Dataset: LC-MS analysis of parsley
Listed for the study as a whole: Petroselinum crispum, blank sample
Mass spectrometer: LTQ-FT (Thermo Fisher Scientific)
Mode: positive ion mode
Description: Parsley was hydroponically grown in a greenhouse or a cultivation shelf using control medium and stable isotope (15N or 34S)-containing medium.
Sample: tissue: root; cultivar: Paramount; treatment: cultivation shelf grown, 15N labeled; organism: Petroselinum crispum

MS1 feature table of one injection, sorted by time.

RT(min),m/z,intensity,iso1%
11.90,451.0712,4.9e4,-
11.90,1119.1284,4.2e4,-
11.90,520.9675,3.5e4,-
11.90,297.1251,2.6e4,-
11.93,394.9060,1.1e5,-
11.93,368.5784,6.8e4,-
11.93,552.8488,6.0e4,-
11.93,674.4839,5.7e4,-
11.93,499.1157,5.6e4,-
11.93,716.2780,4.3e4,80
11.93,642.7501,4.1e4,-
11.96,1343.8830,4.5e4,-
11.96,351.0526,3.0e4,-
11.96,520.8412,2.9e4,-
11.96,670.7095,2.6e4,-
12.00,543.1735,9.6e4,-
12.00,502.5902,9.5e4,-
12.00,1037.4232,5.3e4,-
12.00,921.3956,5.0e4,-
12.00,646.1709,3.7e4,-
12.00,498.1077,2.7e4,-
12.06,297.1206,4.0e4,-
12.09,149.0569,6.9e4,-
12.09,491.1863,6.8e4,19
12.12,505.1524,1.2e5,18
12.12,297.1075,4.1e4,-
12.12,149.0574,3.7e4,-
12.12,183.0853,2.6e4,-
12.15,565.2096,7.3e4,-
12.15,419.0840,2.7e4,-
12.21,221.0413,2.8e4,-
12.24,301.0853,4.1e4,-
12.24,683.2361,2.6e4,-
12.27,418.0764,4.7e4,-
12.27,392.1245,4.1e4,-
12.27,281.0629,4.1e4,-
12.27,502.6027,4.0e4,-
12.33,997.3574,4.2e4,-
12.33,652.2296,3.8e4,-
12.33,221.0421,3.7e4,-
12.36,887.2646,1.1e5,30
12.36,639.2111,1.0e5,-
12.36,614.3148,9.2e4,-
12.36,552.8850,8.0e4,-
12.36,345.1390,7.1e4,-
12.36,383.0949,6.6e4,-
12.36,502.6237,4.8e4,-
12.36,867.3324,4.4e4,-
12.36,394.9179,4.1e4,-
12.36,866.3353,3.5e4,-
12.38,650.2211,5.6e4,26
12.38,502.6168,5.0e4,-
12.38,595.2207,4.6e4,-
12.38,525.1907,4.4e4,-
12.38,460.7302,2.8e4,-
12.38,995.3406,2.6e4,-
12.41,487.1658,1.1e5,-
12.41,691.0916,8.5e4,-
12.41,552.8780,8.0e4,-
12.41,784.2202,6.9e4,59
12.41,945.2699,5.3e4,36
12.41,847.2907,4.4e4,30
12.41,1143.3802,4.0e4,-
12.41,705.1852,3.9e4,37
12.41,652.2427,3.3e4,-
12.41,1105.6973,2.8e4,-
12.41,532.1356,2.6e4,77
12.41,368.5781,2.5e4,-
12.44,703.2626,4.9e4,-
12.44,875.2600,4.7e4,61
12.44,789.7974,4.5e4,-
12.44,550.2344,4.1e4,-
12.44,1009.3455,2.8e4,-
12.44,921.4244,2.8e4,-
12.44,783.2155,2.5e4,-
12.44,523.1880,2.5e4,-
12.48,885.2486,1.0e5,-
12.48,623.1754,1.0e5,58
12.48,860.3276,7.3e4,75
12.48,614.3091,7.2e4,-
12.48,625.2312,6.5e4,30
12.48,1112.4125,5.8e4,71
12.48,462.1302,5.4e4,39
12.48,1036.3067,4.9e4,63
12.48,608.2420,4.3e4,52
12.48,527.1583,4.1e4,-
12.48,864.3193,3.9e4,-
12.48,723.1963,3.4e4,-
12.48,207.1384,3.4e4,-
12.48,1031.3275,3.1e4,54
12.48,740.1664,3.1e4,-
12.48,640.2146,2.7e4,-
12.48,425.2937,2.6e4,-
12.51,1107.3224,8.3e4,38
12.51,441.1003,7.6e4,-
12.51,865.3159,6.1e4,18
12.51,603.1532,4.8e4,-
12.51,361.1470,3.9e4,-
12.51,639.2238,2.9e4,-
12.57,1191.4288,8.6e4,57
12.60,697.2654,3.4e4,26
12.63,493.2022,3.0e4,-
12.75,783.2164,1.1e5,-
12.75,833.3041,3.2e4,-
12.78,1065.3123,1.1e5,42
12.78,963.3430,1.1e5,44
12.78,388.1804,5.5e4,-
12.78,1407.4270,4.9e4,64
12.78,1305.4588,3.4e4,-
12.78,712.1996,2.6e4,-
12.81,783.2791,8.4e4,25
12.81,614.3158,8.0e4,-
12.81,691.1018,6.9e4,-
12.81,552.8847,6.8e4,-
12.81,552.8955,5.7e4,-
12.81,789.8259,4.3e4,-
12.81,502.6236,4.1e4,-
12.81,1105.7491,3.3e4,-
12.81,394.9280,3.0e4,-
12.84,1189.4074,9.3e4,51
12.84,1117.8893,8.1e4,-
12.84,1108.8832,6.0e4,26
12.84,1369.9736,5.2e4,184
12.84,1027.8571,4.6e4,-
12.84,847.0692,4.1e4,-
12.84,394.9221,3.0e4,-
12.84,1280.4443,3.0e4,-
12.84,1451.4991,2.7e4,-
12.87,1369.4717,1.2e5,82
12.87,1198.4128,1.0e5,118
12.87,614.3064,7.3e4,-
12.87,552.8771,6.3e4,-
12.87,383.0772,4.4e4,-
12.87,1288.4470,4.4e4,68
12.87,502.6163,4.2e4,-
12.87,417.1731,3.1e4,-
12.87,1109.3841,3.0e4,-
12.87,325.1064,2.9e4,-
12.87,368.5890,2.6e4,-
12.89,614.3013,8.8e4,-
12.89,552.8696,7.3e4,-
12.89,1009.3431,5.6e4,44
12.89,829.2819,5.5e4,-
12.89,502.6095,5.1e4,-
12.89,344.1267,4.3e4,-
12.89,1382.1219,4.1e4,-
12.89,394.9102,3.5e4,-
12.89,1105.7148,3.3e4,-
12.89,425.2880,3.2e4,-
12.89,1099.3741,2.9e4,82
12.89,1343.8781,2.8e4,-
12.89,921.4388,2.8e4,-
12.89,368.5850,2.5e4,-
12.92,789.8014,4.5e4,-
12.92,343.1363,3.9e4,-
12.92,1199.9171,3.5e4,-
12.92,381.0733,2.8e4,-
12.92,427.1573,2.7e4,-
12.92,687.2440,2.7e4,-
12.94,691.0905,6.8e4,-
12.94,552.8587,5.1e4,-
12.94,394.9012,2.7e4,-
12.97,973.3254,4.2e4,-
12.97,1279.9420,4.0e4,-
12.97,651.2234,3.6e4,-
12.97,425.2757,2.5e4,-
13.00,811.2716,1.1e5,38
13.00,488.1690,6.7e4,-
13.00,361.1338,5.0e4,-
13.00,1189.9092,3.3e4,-
13.00,425.2934,2.7e4,-
13.03,614.2847,7.2e4,-
13.03,289.0917,7.1e4,-
13.03,1288.9486,4.1e4,-
13.03,1018.3487,3.0e4,-
13.03,1351.4600,2.9e4,44
13.06,1117.3872,7.7e4,54
13.06,1108.3823,6.8e4,-
13.06,365.1053,4.1e4,-
13.06,505.1892,3.7e4,32
13.06,363.0684,3.3e4,-
13.06,342.1394,3.2e4,-
13.08,691.0642,6.1e4,-
13.08,552.8517,5.8e4,-
13.08,1279.4395,4.0e4,-
13.08,789.7757,4.0e4,-
13.08,394.8869,3.2e4,-
13.11,525.1215,5.5e4,28
13.11,730.2973,4.4e4,30
13.11,789.7867,3.8e4,-
13.11,687.1744,3.5e4,-
13.11,502.5973,3.4e4,-
13.11,504.1918,3.2e4,-
13.14,705.1849,1.0e5,31
13.14,691.0339,6.6e4,-
13.14,684.2558,4.5e4,-
13.14,1026.3713,2.9e4,-
13.14,363.0689,2.8e4,-
13.17,614.2775,6.5e4,-
13.17,1407.4282,5.3e4,64
13.17,549.2286,4.4e4,46
13.17,867.2384,3.7e4,-
13.17,653.2269,2.9e4,-
13.17,394.8945,2.9e4,-
13.20,1054.8180,5.1e4,-
13.20,1386.4990,3.7e4,-
13.20,1226.3770,2.7e4,-
13.23,885.2482,5.4e4,29
13.23,691.0497,5.3e4,-
13.23,1206.4348,4.6e4,-
13.23,1047.3020,4.5e4,39
13.23,789.7646,3.0e4,-
13.25,653.2392,6.5e4,21
13.25,1227.3642,6.3e4,52
13.25,1066.3154,5.6e4,42
13.25,552.8440,4.5e4,-
13.25,502.5874,3.5e4,-
13.25,964.2836,2.7e4,94
13.25,1135.3433,2.6e4,-
13.28,712.1995,7.5e4,55
13.28,1054.3166,5.6e4,-
13.28,1225.8760,3.4e4,48
13.28,793.2260,2.7e4,57
13.28,622.1678,2.7e4,62
13.31,1387.4980,8.6e4,46
13.31,865.3161,8.6e4,29
13.31,1207.4319,7.5e4,41
13.31,864.3195,5.5e4,-
13.31,362.1504,5.0e4,-
13.31,502.5997,3.2e4,-
13.31,607.1715,3.2e4,-
13.34,541.1411,7.5e4,-
13.34,370.0830,3.2e4,26
13.34,703.2745,2.9e4,-
13.37,883.2572,9.4e4,58
13.37,783.2164,8.2e4,-
13.37,1225.3742,3.1e4,-
13.40,707.2217,3.6e4,-
13.40,361.1533,2.6e4,-
13.40,833.3037,2.5e4,62
13.40,381.0734,2.5e4,-
13.43,1044.3832,1.2e5,-
13.43,1125.3339,2.7e4,-
13.46,738.1509,5.8e4,-
13.46,1055.3194,3.2e4,-
13.46,713.2027,2.9e4,-
13.52,552.8703,3.4e4,-
13.55,653.1678,3.6e4,61
13.61,487.0694,4.0e4,-
13.65,263.0163,7.4e4,-
13.65,307.1647,2.9e4,-
13.71,581.1511,9.5e4,18
13.71,646.1778,3.4e4,45
13.71,923.2670,2.9e4,-
13.74,606.1087,2.5e4,-
13.77,653.2392,5.0e4,24
13.77,817.1899,4.6e4,38
13.77,607.1167,4.3e4,-
13.77,787.2274,2.5e4,-
13.80,523.1996,1.0e5,14
13.80,257.0785,9.2e4,-
13.80,475.0744,7.8e4,-
13.80,864.3193,7.7e4,-
13.80,865.3165,6.9e4,49
13.80,885.2477,6.3e4,36
13.80,591.1530,4.9e4,-
13.80,193.0707,4.4e4,-
13.80,459.1110,4.3e4,-
13.80,474.0665,3.0e4,-
13.80,685.1490,2.9e4,-
13.80,816.1825,2.8e4,-
13.80,1047.3015,2.6e4,-
13.83,249.0371,4.9e4,-
13.85,614.3249,7.4e4,-
13.85,552.8927,6.2e4,-
13.85,624.2340,4.5e4,-
13.85,502.6306,3.7e4,-
13.89,659.1425,8.9e4,-
13.89,639.2104,8.3e4,22
13.89,670.0982,7.8e4,-
13.89,638.2137,6.5e4,-
13.89,625.2307,5.7e4,-
13.89,502.6178,5.6e4,-
13.89,552.8558,5.6e4,-
13.89,645.1637,5.5e4,-
13.89,663.2100,4.9e4,-
13.89,683.1424,4.6e4,-
13.89,691.0610,4.1e4,-
13.89,662.2127,4.0e4,-
13.89,845.0786,4.0e4,-
13.89,674.4837,3.8e4,-
13.89,611.6044,2.9e4,-
13.91,562.9530,1.2e5,-
13.91,931.2619,1.2e5,-
13.91,962.2448,1.1e5,-
13.91,517.7174,1.1e5,-
13.91,310.0742,1.0e5,25
13.91,441.1730,9.8e4,-
13.91,519.2123,9.7e4,28
13.91,750.2052,9.6e4,-
13.91,967.4220,9.4e4,-
13.91,516.9732,9.1e4,-
13.91,843.0974,9.0e4,-
13.91,395.1572,9.0e4,-
13.91,740.2658,8.8e4,-
13.91,1120.6104,8.6e4,-
13.91,561.1960,8.3e4,-
13.91,614.7412,8.3e4,-
13.91,959.6769,8.3e4,-
13.91,748.6434,7.8e4,-
13.91,562.0731,7.7e4,-
13.91,612.6467,7.7e4,-
13.91,1124.1139,7.6e4,-
13.91,560.3214,7.3e4,-
13.91,502.6029,7.2e4,-
13.91,789.8039,7.2e4,-
13.91,747.0881,7.2e4,-
13.91,673.2209,7.2e4,-
13.91,677.0234,7.1e4,-
13.91,675.7511,6.9e4,-
13.91,623.2521,6.8e4,-
13.91,1127.6382,6.2e4,-
13.91,1122.3597,6.1e4,-
13.91,518.4638,6.0e4,-
13.91,518.8380,5.5e4,-
13.91,339.1411,5.4e4,-
13.91,394.9043,5.4e4,-
13.91,563.8356,5.1e4,-
13.91,955.2624,5.0e4,-
13.91,401.1780,5.0e4,-
13.91,847.0690,5.0e4,-
13.91,846.0730,5.0e4,-
13.91,1125.8738,5.0e4,-
13.91,613.6919,4.9e4,-
13.91,618.1441,4.9e4,-
13.91,1105.7057,4.9e4,-
13.91,483.7230,4.8e4,-
13.91,839.1624,4.8e4,-
13.91,610.5661,4.7e4,-
13.91,966.1222,4.7e4,-
13.91,518.0905,4.6e4,-
13.91,921.4218,4.5e4,-
13.91,593.2414,4.1e4,-
13.91,368.5797,4.1e4,-
13.91,303.0371,4.0e4,-
13.91,519.5874,4.0e4,60
13.91,460.7215,4.0e4,-
13.91,425.2810,4.0e4,-
13.91,483.0732,3.9e4,-
13.91,559.4498,3.8e4,-
13.91,520.7160,3.8e4,-
13.91,329.1572,3.5e4,-
13.91,480.4914,3.5e4,-
13.91,368.5855,3.4e4,-
13.91,560.7584,3.4e4,-
13.91,482.1019,3.4e4,-
13.91,671.9628,3.3e4,-
13.91,450.5059,3.3e4,-
13.91,564.7212,3.2e4,-
13.91,520.3393,3.1e4,-
13.91,840.1430,3.1e4,-
13.91,481.7789,3.1e4,-
13.91,751.7737,3.0e4,-
13.91,960.9585,2.9e4,-
13.91,614.2642,2.8e4,-
13.91,467.0796,2.8e4,-
13.91,562.5128,2.7e4,-
13.91,480.1707,2.7e4,-
13.91,561.6341,2.6e4,-
13.91,957.1223,2.5e4,-
13.91,1129.4091,2.5e4,-
13.91,473.1992,2.5e4,-
13.93,552.8724,1.0e5,-
13.93,465.1730,8.3e4,-
13.93,649.1668,6.9e4,-
13.93,513.1560,6.8e4,-
13.93,502.6112,6.7e4,-
13.93,481.1342,6.5e4,-
13.93,739.1982,6.3e4,-
13.93,310.0851,6.1e4,-
13.93,394.9119,5.4e4,-
13.93,489.2308,5.4e4,-
13.93,425.2902,4.4e4,-
13.93,921.4358,4.2e4,-
13.93,615.7939,4.0e4,-
13.93,1353.9992,3.5e4,-
13.93,460.7321,3.3e4,-
13.93,415.1936,3.2e4,-
13.93,789.7914,3.1e4,-
13.93,841.1254,3.1e4,-
13.93,479.8503,3.0e4,-
13.93,1348.9185,2.8e4,-
13.93,361.2011,2.6e4,-
13.96,339.0920,1.2e5,-
13.96,769.2603,1.0e5,-
13.96,423.0897,9.7e4,-
13.96,653.1979,8.5e4,29
13.96,402.1605,5.8e4,-
13.96,633.1613,5.2e4,-
13.96,807.2171,4.9e4,-
